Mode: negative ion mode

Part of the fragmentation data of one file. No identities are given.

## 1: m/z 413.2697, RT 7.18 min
M/Z  abundance
413.2702  1000

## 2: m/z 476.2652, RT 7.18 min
M/Z  abundance
476.2653  1000

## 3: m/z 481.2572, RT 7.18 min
M/Z  abundance
481.2571  1000

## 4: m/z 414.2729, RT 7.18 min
M/Z  abundance
413.2697  1000
414.2728  289

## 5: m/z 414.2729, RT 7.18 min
M/Z  abundance
414.2732  1000

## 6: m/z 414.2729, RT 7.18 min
M/Z  abundance
414.2732  1000

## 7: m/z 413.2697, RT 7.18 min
M/Z  abundance
208.0743  163
413.2702  1000

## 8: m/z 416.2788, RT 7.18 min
M/Z  abundance
202.0788  42
209.0775  52
210.0792  82
416.2791  1000

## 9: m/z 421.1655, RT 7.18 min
M/Z  abundance
325.1085  203
353.1030  180
421.1660  1000

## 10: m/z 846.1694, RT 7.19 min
M/Z  abundance
175.0276  1000
176.0354  837
202.0788  1000

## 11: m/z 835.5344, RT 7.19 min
M/Z  abundance
255.2328  113
281.2484  127
835.5349  1000

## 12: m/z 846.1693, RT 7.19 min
M/Z  abundance
846.1691  1000

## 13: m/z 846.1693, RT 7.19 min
M/Z  abundance
845.5611  525
846.1700  1000
846.5579  253

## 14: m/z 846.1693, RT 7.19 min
M/Z  abundance
845.5643  777
846.1721  1000
846.5617  416

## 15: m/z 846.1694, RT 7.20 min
M/Z  abundance
175.0276  318
176.0347  297
776.3039  367
846.1689  1000

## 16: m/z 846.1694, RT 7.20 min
M/Z  abundance
353.1262  223
846.1696  1000

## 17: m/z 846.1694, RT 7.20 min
M/Z  abundance
175.0276  260
353.1266  312
422.1969  211
846.1696  1000

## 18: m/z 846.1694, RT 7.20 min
M/Z  abundance
175.0275  434
176.0348  400
776.3028  446
846.1688  1000

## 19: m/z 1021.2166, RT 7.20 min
M/Z  abundance
1021.2166  1000

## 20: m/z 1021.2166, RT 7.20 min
M/Z  abundance
795.1552  109
815.1613  134
835.1683  106
1021.2172  1000

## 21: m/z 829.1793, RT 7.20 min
M/Z  abundance
829.1793  1000

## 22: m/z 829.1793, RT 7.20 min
M/Z  abundance
202.0788  177
279.2329  384
280.2365  395
281.2394  157
663.1381  54
767.5433  84
768.5462  853
769.5493  179
809.1771  51
829.1788  1000

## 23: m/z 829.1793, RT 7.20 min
M/Z  abundance
202.0788  97
279.2330  470
280.2363  474
281.2394  190
767.5450  106
768.5458  1000
769.5480  188
829.1785  351

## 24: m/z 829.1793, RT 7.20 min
M/Z  abundance
202.0788  89
279.2328  445
280.2361  465
281.2392  193
767.5430  94
768.5455  1000
769.5483  193
829.1777  160

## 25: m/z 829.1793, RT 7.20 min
M/Z  abundance
202.0788  89
663.1389  63
809.1747  51
829.1791  1000

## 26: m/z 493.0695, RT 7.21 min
M/Z  abundance
493.0695  1000

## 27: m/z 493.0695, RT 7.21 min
M/Z  abundance
225.0077  1000
447.0639  216

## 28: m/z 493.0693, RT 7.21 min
M/Z  abundance
208.9763  362
225.0076  1000

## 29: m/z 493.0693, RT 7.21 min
M/Z  abundance
225.0077  1000
447.0641  234

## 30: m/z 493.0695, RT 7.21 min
M/Z  abundance
225.0076  1000
447.0639  235
